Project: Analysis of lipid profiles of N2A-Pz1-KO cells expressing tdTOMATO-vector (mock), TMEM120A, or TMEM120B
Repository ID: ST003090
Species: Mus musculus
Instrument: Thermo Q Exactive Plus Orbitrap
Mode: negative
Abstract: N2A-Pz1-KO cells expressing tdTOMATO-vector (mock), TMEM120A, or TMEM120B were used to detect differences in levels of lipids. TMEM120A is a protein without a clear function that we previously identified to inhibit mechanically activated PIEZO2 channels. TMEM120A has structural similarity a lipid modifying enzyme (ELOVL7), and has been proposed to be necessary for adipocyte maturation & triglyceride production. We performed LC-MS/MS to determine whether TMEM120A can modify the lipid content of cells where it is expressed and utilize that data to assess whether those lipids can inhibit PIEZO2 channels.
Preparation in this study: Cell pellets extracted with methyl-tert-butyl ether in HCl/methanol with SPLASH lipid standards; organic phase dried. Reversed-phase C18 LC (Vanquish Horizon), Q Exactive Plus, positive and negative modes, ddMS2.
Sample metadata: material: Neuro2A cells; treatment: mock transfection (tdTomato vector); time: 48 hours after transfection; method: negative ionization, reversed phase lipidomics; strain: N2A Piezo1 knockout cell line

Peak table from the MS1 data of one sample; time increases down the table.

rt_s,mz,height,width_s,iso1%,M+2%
611,655.4214,4.9e4,11,57,-
611,594.3410,9.5e4,11,27,-
611,757.3302,7.1e4,10,51,-
612,698.2878,3.1e5,11,38,11
612,681.2978,7.3e4,9,30,-
612,682.3951,5.3e4,12,-,-
613,461.2908,1.8e5,11,19,-
613,799.4635,1.0e5,11,49,-
613,739.4603,4.8e4,9,-,-
613,215.1289,6.8e4,11,-,-
614,627.3515,7.8e4,12,35,-
614,381.3373,6.6e4,12,35,-
614,344.2296,6.0e4,10,-,-
614,405.2260,4.7e4,12,-,-
615,738.4567,9.6e4,12,-,-
615,323.2202,9.1e4,11,-,-
615,251.2017,2.7e5,20,24,-
615,347.2416,2.0e5,10,21,-
615,345.2260,1.2e5,12,-,-
615,341.2696,7.3e4,15,-,-
615,303.2348,7.0e4,10,-,-
616,554.3254,3.1e5,16,36,-
616,206.0071,1.0e5,67,-,-
616,237.0410,5.6e4,79,-,-
616,574.3127,4.5e4,9,-,-
616,461.3120,4.5e4,15,-,-
617,413.2908,2.2e5,13,27,-
617,554.3828,1.2e5,11,36,-
617,508.3406,1.1e5,9,-,-
617,346.2453,7.5e4,11,-,-
617,447.3327,5.4e4,16,-,-
617,552.3303,1.7e5,9,28,-
617,365.2697,5.6e4,9,-,-
617,829.3918,5.5e4,10,-,-
617,645.3967,4.4e4,9,-,-
618,568.3621,2.8e5,10,30,-
618,650.3651,8.2e4,9,-,-
618,321.2046,4.9e4,14,-,-
618,1105.7451,1.0e5,7,57,-
618,585.3519,6.8e4,10,-,-
618,726.3973,5.4e4,11,-,-
618,732.3690,5.4e4,10,35,-
619,234.0261,1.7e5,31,-,-
619,828.3885,1.5e5,10,-,-
619,240.2051,1.3e5,7,-,-
619,433.3171,1.1e5,10,-,-
619,558.3334,9.0e4,11,42,40
619,910.3928,6.2e4,10,46,-
619,698.4627,5.6e4,12,41,-
619,382.2962,5.5e4,10,-,-
619,640.3362,4.9e4,9,-,-
619,746.3845,3.3e5,11,37,-
619,233.0454,4.9e4,5,-,-
619,313.2748,4.6e4,12,-,-
620,724.4414,2.1e5,13,44,-
620,435.2579,1.2e5,11,21,-
620,596.3564,5.5e4,13,46,-
620,644.3931,1.2e5,11,-,-
620,653.3667,4.9e4,10,-,-
621,275.2015,1.1e5,15,-,-
621,632.3936,6.3e4,21,-,-
621,304.0523,5.5e4,32,-,-
622,235.0225,1.4e5,89,-,-
622,489.3431,8.0e4,13,-,-
622,495.3089,6.3e4,16,-,-
622,233.0452,4.6e4,2,-,-
622,817.4525,4.4e4,12,-,-
622,391.2508,6.7e4,13,-,-
622,232.0490,4.6e4,11,-,-
623,265.0482,5.3e4,31,-,-
624,692.4520,7.5e4,10,47,-
624,233.0452,4.8e4,2,-,-
624,237.0378,4.7e4,35,-,-
624,387.0038,4.5e4,12,-,-
625,578.3463,1.4e5,13,-,-
625,563.3161,1.4e5,13,-,-
625,766.4901,8.2e4,18,-,-
625,564.3443,7.2e4,10,-,-
625,1003.6765,5.7e4,6,55,-
625,221.0242,1.8e5,2,-,-
625,305.0486,1.3e5,66,-,-
625,518.3249,8.6e4,13,35,-
625,265.0300,6.6e4,66,-,-
625,726.3197,6.4e4,10,-,-
625,452.3146,4.9e4,10,-,-
626,1029.6917,6.5e4,9,52,-
626,228.0574,5.2e4,5,-,-
626,342.2470,1.2e5,9,-,-
626,579.3499,5.8e4,10,-,-
626,285.2435,4.4e4,25,-,-
627,313.2384,1.8e5,10,-,-
627,644.3156,1.6e5,12,32,-
627,463.3064,1.3e5,10,-,-
627,233.0452,4.8e4,4,-,-
627,221.0232,2.2e5,20,-,-
627,612.3283,9.5e4,10,-,-
627,836.4943,9.3e4,10,45,-
628,690.3977,2.9e5,13,38,-
628,433.3322,1.6e5,11,26,-
628,323.1895,1.2e5,10,-,-
628,310.2080,1.0e5,11,-,-
628,532.3312,7.1e4,10,-,-
628,289.2191,3.1e5,10,-,-
628,332.2297,2.1e5,10,16,34
628,439.2831,5.3e4,12,-,-
628,466.3020,4.9e4,11,-,-
628,534.3560,4.4e4,12,-,-
629,473.2108,1.0e5,9,-,-
629,772.4018,1.0e5,13,44,-
629,392.2111,4.9e4,7,-,-
629,291.2148,4.7e4,9,-,-
630,288.2227,7.1e4,10,-,-
630,555.2139,6.2e4,9,-,-
630,312.1790,5.5e4,8,-,-
630,298.2468,6.4e4,10,-,-
631,220.0268,2.8e5,72,12,-
631,391.2077,1.8e5,11,-,-
631,229.2082,1.4e5,9,-,-
631,238.0374,1.0e5,80,-,-
631,618.3779,6.5e4,11,-,-
631,290.2224,5.2e4,10,-,-
631,233.0451,5.2e4,3,-,-
631,227.0925,4.3e4,6,-,-
632,463.3276,3.5e5,12,26,-
632,825.4787,6.1e4,7,-,-
632,611.4020,4.9e4,12,-,-
632,297.2434,3.1e5,11,-,-
632,234.0261,1.6e5,32,-,-
632,287.2227,6.9e4,11,-,-
632,411.2363,6.2e4,11,-,-
633,604.3616,5.8e4,16,-,-
633,493.3532,5.0e4,14,-,-
633,373.2051,4.5e4,8,-,-
633,359.2202,1.5e5,12,26,-
633,523.3848,1.2e5,11,-,-
633,383.2203,1.1e5,9,-,-
634,406.2454,9.4e4,9,-,-
634,365.2463,8.7e4,11,-,-
634,834.3390,5.4e4,11,-,-
634,670.3310,2.7e5,15,-,-
634,608.3580,6.6e4,7,-,-
634,434.2613,6.4e4,9,24,-
634,207.9945,5.9e4,48,-,-
634,339.2347,5.7e4,11,-,-
635,382.2453,8.4e4,11,-,-
635,509.3334,7.8e4,14,-,-
635,361.2573,5.5e4,12,-,-
635,233.0452,4.8e4,4,-,-
635,383.2418,1.7e5,13,-,-
635,407.2417,1.6e5,11,24,-
636,652.4194,8.6e4,10,47,-
636,313.0784,5.8e4,12,-,-
636,590.3344,4.9e4,15,-,-
636,441.2234,4.6e4,10,-,-
636,1013.6608,5.5e4,9,-,-
636,239.1288,4.7e4,5,-,-
637,726.4575,4.5e4,10,-,-
637,671.3343,9.4e4,13,-,-
638,752.3371,1.3e5,14,-,-
638,564.2837,6.3e4,12,-,-
638,862.5097,5.2e4,11,47,-
639,311.2050,7.7e4,11,-,-
639,556.3410,1.9e5,14,33,-
639,373.3071,1.5e5,15,-,-
639,382.2962,5.0e4,11,-,-
639,591.3025,4.9e4,13,-,-
640,650.3437,4.5e4,13,-,-
642,489.3432,8.1e4,12,-,-
642,233.0452,5.0e4,6,-,-
642,610.3728,4.4e4,10,-,-
643,634.4089,1.5e5,12,37,-
644,439.3065,2.3e5,18,34,-
644,732.4053,1.3e5,12,47,-
644,265.2172,8.2e4,15,20,-
644,630.4140,4.6e4,6,-,-
644,650.4013,3.3e5,12,40,-
644,624.3883,2.4e5,11,33,9
644,596.3930,1.1e5,9,28,-
645,554.3828,9.9e4,12,44,-
645,263.0372,5.5e4,77,-,-
645,210.9866,5.3e4,80,-,-
645,494.3612,4.7e4,7,-,-
645,642.4351,3.3e5,11,39,11
645,814.4097,6.4e4,8,-,-
646,233.0297,9.8e4,66,-,-
646,253.0895,5.1e4,11,-,-
646,429.3380,4.7e4,13,-,-
646,544.3534,4.3e4,10,-,-
647,417.2233,3.1e5,15,27,-
647,678.4366,1.3e5,11,47,-
647,316.2381,8.9e4,15,-,-
647,264.0337,8.0e4,66,-,-
647,473.2823,5.1e4,10,-,-
647,311.1756,4.4e4,15,-,-
647,768.5060,5.9e4,16,-,-
647,663.2324,5.1e4,7,-,-
647,507.4415,5.1e4,7,-,-
647,479.2389,4.3e4,12,-,-
648,349.2050,2.5e5,13,18,-
648,299.2591,2.0e5,11,20,-
648,317.2303,1.1e5,14,23,-
648,233.0453,5.3e4,7,-,-
649,314.2383,1.3e5,12,-,-
649,581.2293,9.8e4,13,32,-
649,391.2620,9.1e4,12,40,45
649,338.1948,7.8e4,12,-,-
649,369.2453,7.0e4,6,-,-
649,393.2121,5.4e4,14,-,-
649,464.3146,2.7e5,10,-,-
649,425.3038,1.2e5,9,40,36
649,435.3327,9.9e4,8,-,-
649,752.4745,8.6e4,9,-,-
649,389.3271,6.6e4,10,41,-
650,499.2263,1.7e5,13,-,-
650,239.0338,9.4e4,72,-,-
650,397.2359,7.1e4,14,26,-
650,511.3637,5.8e4,8,-,-
650,297.0047,5.0e4,28,-,-
650,630.3366,7.0e4,10,-,-
650,357.2490,6.1e4,13,-,-
650,643.5518,5.9e4,7,-,-
651,359.2483,7.8e4,13,-,-
651,427.3541,5.5e4,12,-,-
651,467.3108,4.6e4,9,-,-
652,614.3442,1.7e5,11,-,-
652,696.3482,6.3e4,10,-,-
652,622.4092,4.8e4,10,-,-
652,740.5090,3.2e5,11,40,11
653,217.0030,2.7e5,12,-,-
653,548.3329,1.6e5,11,27,-
653,594.4136,6.1e4,12,38,-
654,615.3474,4.8e4,14,-,-
654,449.0417,7.8e4,29,25,-
655,356.2917,4.8e4,12,-,-
655,465.3224,6.1e4,9,-,-
655,324.2237,4.7e4,9,-,-
656,387.0261,3.5e5,66,-,-
656,291.0074,1.3e5,44,-,-
656,487.2264,5.5e4,9,-,-
656,469.0291,1.5e5,63,-,-
656,346.2452,8.4e4,9,-,-
657,373.0104,1.0e5,34,-,-
657,337.2051,5.4e4,11,-,-
658,323.2202,2.4e5,10,-,-
658,347.2416,1.7e5,9,-,-
658,405.2233,9.5e4,8,-,-
659,410.2392,1.2e5,10,-,-
659,783.5245,1.6e5,13,-,-
659,520.3404,8.3e4,16,-,-
659,492.2421,4.8e4,6,-,-
660,434.2608,1.4e5,11,-,-
660,339.2327,5.2e4,11,-,-
660,864.5251,4.9e4,14,-,-
660,477.3701,4.4e4,11,-,-
660,655.2451,4.3e4,6,-,-
660,283.2430,7.6e4,10,-,-
661,362.1946,4.4e4,3,-,-
661,467.2386,2.9e5,12,29,-
661,363.2094,1.4e5,9,-,-
661,581.3652,8.4e4,12,-,-
661,385.1915,5.5e4,7,-,-
661,454.2642,5.5e4,4,-,-
661,653.4548,4.9e4,7,-,-
661,365.2065,4.9e4,6,-,-
661,658.4085,4.7e4,15,-,-
662,423.2207,1.1e5,7,-,-
662,505.2543,9.7e4,12,-,-
662,766.5261,9.2e4,8,63,-
662,631.2452,6.8e4,7,-,-
662,573.2421,6.4e4,11,-,-
662,425.2693,5.8e4,11,-,-
662,403.3064,5.4e4,10,-,-
662,529.2542,5.4e4,8,-,-
662,550.2448,5.2e4,10,-,-
662,366.2539,4.8e4,8,-,-
662,491.3586,2.4e5,11,33,-
662,476.3671,2.4e5,11,-,-
662,407.2647,1.3e5,10,-,-
662,412.2103,7.0e4,11,-,-
662,325.2382,6.6e4,8,-,-
662,769.4635,6.4e4,9,46,-
662,635.2907,5.5e4,10,-,-
662,446.3307,5.2e4,7,-,-
662,664.4610,4.8e4,8,-,-
662,391.2461,4.4e4,9,-,-
662,295.0121,4.3e4,14,-,-
663,432.2609,3.5e5,9,28,-
663,388.2103,1.7e5,11,30,-
663,367.2460,1.5e5,9,30,-
663,443.2277,1.4e5,9,17,-
663,491.2388,1.2e5,10,-,-
663,315.2093,1.1e5,11,-,-
663,638.4401,9.2e4,5,-,-
663,389.2362,8.8e4,4,-,-
663,631.4733,8.2e4,6,53,-
663,364.2539,7.3e4,9,-,-
663,349.1703,5.5e4,10,-,-
663,389.2501,5.3e4,6,-,-
663,711.4594,5.0e4,8,-,-
663,511.2262,4.9e4,12,-,-
663,342.2494,4.4e4,11,-,-
663,381.2453,4.3e4,12,-,-
663,399.2206,2.9e5,10,21,-
663,580.3618,2.7e5,14,-,-
663,583.4727,2.1e5,8,46,-
663,383.2647,1.4e5,10,-,-
663,364.2101,1.4e5,12,25,-
663,629.4550,1.3e5,8,60,-
663,325.2745,1.0e5,14,-,-
663,435.2529,8.7e4,6,-,-
663,340.2127,6.1e4,10,-,-
663,473.3057,5.8e4,8,-,-
663,366.2492,5.3e4,7,-,-
663,306.1343,5.2e4,9,-,-
663,357.2451,4.8e4,10,-,-
664,605.4546,2.2e5,7,49,-
664,607.2447,1.4e5,13,-,-
664,447.2514,9.4e4,11,42,-
664,745.4618,6.6e4,9,-,-
664,427.3047,4.8e4,10,-,-
664,340.2537,2.7e5,10,-,-
664,549.2416,1.4e5,12,-,-
664,377.2098,6.1e4,8,-,-
664,339.1883,5.1e4,10,-,-
664,455.2607,5.1e4,8,-,-
664,457.2435,4.8e4,9,-,-
664,903.9676,4.4e4,8,-,-
664,446.2134,4.3e4,11,-,-
665,525.2417,2.9e5,13,25,-
665,409.2641,2.4e5,10,-,-
665,365.2503,2.4e5,10,-,-
665,423.2514,1.3e5,11,26,-
665,419.2276,1.3e5,9,-,-
665,687.4595,1.1e5,7,-,-
665,429.2232,9.3e4,5,-,-
665,423.3842,8.4e4,8,-,-
665,582.4583,8.2e4,8,-,-
665,371.2201,8.0e4,6,-,-
665,413.2362,6.6e4,6,-,-
665,403.2640,6.4e4,11,-,-
665,282.2428,5.5e4,11,-,-
665,453.2233,4.9e4,6,-,-
665,339.2093,2.4e5,10,-,-
665,386.3274,1.5e5,10,30,-
665,339.2539,9.2e4,9,-,-
665,602.3435,6.1e4,8,-,-
665,303.4018,5.2e4,10,-,-
665,398.2764,4.6e4,7,-,-
666,559.4732,3.0e5,9,37,-
666,607.4727,1.7e5,8,56,-
666,337.1914,1.1e5,13,-,-
666,809.5396,1.1e5,16,-,-
666,361.1914,1.0e5,10,-,-
666,376.2244,9.3e4,13,-,-
666,419.1945,7.9e4,12,-,-
666,375.2743,7.3e4,7,-,-
666,413.2493,6.1e4,8,-,-
666,399.2730,5.2e4,10,-,-
666,415.2853,4.8e4,4,-,-
666,581.4549,1.7e5,9,-,-
666,279.3821,1.2e5,10,-,-
666,689.2497,7.8e4,8,-,-
666,204.0359,7.0e4,31,-,-
666,688.4628,5.6e4,8,-,-
666,442.2314,4.5e4,8,-,-
667,663.4580,1.1e5,7,-,-
667,387.2423,4.7e4,8,-,-
667,606.3772,1.6e5,13,39,-
667,444.2423,1.5e5,11,-,-
668,766.4899,9.4e4,9,-,-
668,347.2201,9.1e4,11,-,-
668,204.9424,4.8e4,11,-,-
668,608.2482,5.2e4,10,-,-
668,638.4038,4.7e4,10,-,-
669,441.3220,2.3e5,10,28,-
669,410.3274,6.4e4,11,-,-
669,279.0830,5.8e4,9,-,-
669,291.2329,3.3e5,10,21,-
669,808.5362,2.0e5,17,-,-
669,558.3565,1.3e5,11,29,-
670,270.2520,8.4e4,15,-,-
670,313.2206,4.8e4,8,-,-
671,242.1763,1.4e5,22,18,-
671,373.2574,1.2e5,13,-,-
671,372.2610,5.6e4,13,-,-
671,587.2576,4.8e4,14,-,-
672,447.3326,2.3e5,12,26,-
672,461.3482,9.8e4,12,-,-
672,692.4134,5.2e4,14,44,-
672,422.2931,4.9e4,8,-,-
672,362.9816,4.3e4,15,-,-
673,507.3689,4.8e4,11,46,-
673,652.4194,1.4e5,9,36,-
673,349.2358,1.1e5,12,-,-
674,864.5254,7.2e4,9,-,-
674,206.0071,8.1e4,13,-,-
675,463.3639,7.9e4,10,29,-
675,425.2364,7.6e4,7,-,-
675,224.0234,5.6e4,11,-,-
675,508.3406,2.4e5,11,-,-
